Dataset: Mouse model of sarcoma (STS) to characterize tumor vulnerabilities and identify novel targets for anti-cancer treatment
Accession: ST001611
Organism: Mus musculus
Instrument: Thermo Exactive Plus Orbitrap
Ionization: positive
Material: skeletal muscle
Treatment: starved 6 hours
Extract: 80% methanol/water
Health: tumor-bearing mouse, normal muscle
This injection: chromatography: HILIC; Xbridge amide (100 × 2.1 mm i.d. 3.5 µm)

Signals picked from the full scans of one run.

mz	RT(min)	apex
253.217	1.72	6.6e4
539.277	1.72	5.8e4
386.197	1.72	5.4e4
533.288	1.72	5.1e4
303.136	1.72	4.0e4
301.142	1.72	2.6e4
398.242	1.74	3.9e5
430.202	1.74	1.7e5
111.044	1.74	1.2e5
250.119	1.74	9.0e4
789.468	1.74	8.8e4
349.228	1.74	4.9e4
405.290	1.76	4.0e5
279.160	1.76	3.7e5
384.254	1.76	3.3e5
237.112	1.76	3.0e5
134.097	1.76	2.7e5
249.113	1.76	2.2e5
751.512	1.76	2.1e5
147.066	1.76	2.0e5
512.244	1.76	1.8e5
509.288	1.76	1.5e5
430.244	1.76	1.4e5
223.064	1.76	1.4e5
294.207	1.76	1.3e5
628.184	1.76	1.3e5
335.212	1.76	1.3e5
375.244	1.76	1.3e5
452.322	1.76	1.2e5
308.129	1.76	1.2e5
773.493	1.76	1.1e5
221.118	1.76	1.1e5
297.083	1.76	1.1e5
331.957	1.76	1.1e5
511.304	1.76	1.0e5
324.160	1.76	1.0e5
358.311	1.76	8.6e4
98.320	1.76	8.4e4
175.112	1.76	7.4e4
310.181	1.76	7.2e4
223.950	1.76	7.2e4
274.217	1.76	6.8e4
241.174	1.76	6.6e4
313.237	1.76	6.6e4
253.980	1.76	6.0e4
119.994	1.76	5.4e4
284.973	1.76	5.3e4
357.171	1.76	5.1e4
311.185	1.76	4.4e4
202.123	1.78	4.7e5
409.162	1.78	4.7e5
281.102	1.78	4.7e5
270.186	1.78	3.9e5
489.228	1.78	3.2e5
790.381	1.78	2.6e5
286.238	1.78	2.5e5
295.181	1.78	2.4e5
722.501	1.78	2.3e5
506.255	1.78	2.3e5
213.091	1.78	1.9e5
706.470	1.78	1.8e5
328.249	1.78	1.7e5
575.504	1.78	1.6e5
354.286	1.78	1.5e5
251.981	1.78	1.4e5
359.988	1.78	1.4e5
764.544	1.78	1.4e5
312.233	1.78	1.3e5
205.086	1.78	1.1e5
314.248	1.78	1.1e5
733.422	1.78	1.0e5
474.249	1.78	1.0e5
252.233	1.78	1.0e5
286.980	1.78	9.7e4
328.155	1.78	9.5e4
103.054	1.78	9.0e4
188.126	1.78	8.9e4
265.108	1.78	8.5e4
253.138	1.78	8.3e4
216.175	1.78	7.8e4
377.224	1.78	7.8e4
357.215	1.78	7.7e4
110.060	1.78	7.7e4
261.197	1.78	7.6e4
313.274	1.78	7.5e4
131.086	1.78	7.2e4
96.794	1.78	7.0e4
790.560	1.78	6.9e4
482.231	1.78	6.9e4
449.349	1.78	6.7e4
174.630	1.78	6.6e4
218.154	1.78	6.5e4
148.025	1.78	6.3e4
212.201	1.78	6.3e4
466.235	1.78	6.1e4
145.101	1.78	6.1e4
361.228	1.78	5.7e4
311.164	1.78	5.6e4
199.076	1.78	5.6e4
257.058	1.78	5.5e4
137.060	1.78	5.4e4
274.084	1.78	5.4e4
169.990	1.78	5.3e4
293.115	1.78	4.8e4
113.060	1.78	4.8e4
186.186	1.78	4.2e4
747.517	1.78	3.7e4
138.092	1.80	4.3e5
220.046	1.80	4.2e5
233.111	1.80	3.9e5
294.243	1.80	3.8e5
93.070	1.80	3.3e5
201.117	1.80	2.4e5
312.254	1.80	1.8e5
207.095	1.80	1.8e5
163.076	1.80	1.7e5
118.065	1.80	1.7e5
340.284	1.80	1.6e5
132.081	1.80	1.5e5
276.233	1.80	1.5e5
399.228	1.80	1.5e5
214.159	1.80	1.4e5
158.154	1.80	1.4e5
384.243	1.80	1.2e5
258.207	1.80	1.2e5
200.201	1.80	1.1e5
264.196	1.80	1.1e5
291.186	1.80	1.1e5
224.020	1.80	1.1e5
429.290	1.80	1.1e5
135.117	1.80	1.0e5
445.322	1.80	1.0e5
250.180	1.80	9.7e4
611.370	1.80	9.6e4
175.125	1.80	9.2e4
600.449	1.80	8.7e4
191.180	1.80	8.5e4
292.264	1.80	8.1e4
342.244	1.80	8.0e4
157.101	1.80	7.2e4
304.182	1.80	6.9e4
123.117	1.80	6.7e4
188.123	1.80	5.0e4
275.201	1.80	4.9e4
226.217	1.80	4.6e4
333.955	1.80	4.4e4
216.139	1.80	4.4e4
455.172	1.82	4.6e5
425.136	1.82	4.6e5
654.333	1.82	3.8e5
228.232	1.82	3.1e5
208.134	1.82	3.0e5
345.233	1.82	3.0e5
336.233	1.82	2.9e5
166.112	1.82	2.6e5
254.248	1.82	2.6e5
458.348	1.82	2.4e5
300.993	1.82	2.2e5
368.316	1.82	2.0e5
200.144	1.82	1.9e5
352.264	1.82	1.8e5
240.196	1.82	1.7e5
370.332	1.82	1.7e5
414.321	1.82	1.7e5
300.233	1.82	1.7e5
95.086	1.82	1.6e5
155.155	1.82	1.5e5
637.306	1.82	1.4e5
292.228	1.82	1.4e5
186.128	1.82	1.3e5
261.222	1.82	1.3e5
342.301	1.82	1.2e5
173.111	1.82	1.1e5
270.243	1.82	1.0e5
147.095	1.82	1.0e5
200.118	1.82	1.0e5
144.081	1.82	1.0e5
86.006	1.82	1.0e5
361.986	1.82	9.9e4
435.168	1.82	9.8e4
364.285	1.82	9.5e4
480.339	1.82	9.4e4
198.128	1.82	8.7e4
256.228	1.82	8.7e4
310.238	1.82	8.6e4
177.128	1.82	8.4e4
366.300	1.82	8.4e4
121.101	1.82	8.1e4
187.112	1.82	7.8e4
290.212	1.82	7.8e4
717.391	1.82	7.2e4
195.138	1.82	6.9e4
403.284	1.82	6.2e4
94.065	1.82	6.0e4
107.086	1.82	5.8e4
188.144	1.82	5.7e4
209.154	1.82	5.5e4
149.133	1.82	5.2e4
209.106	1.82	5.1e4
387.280	1.84	4.4e5
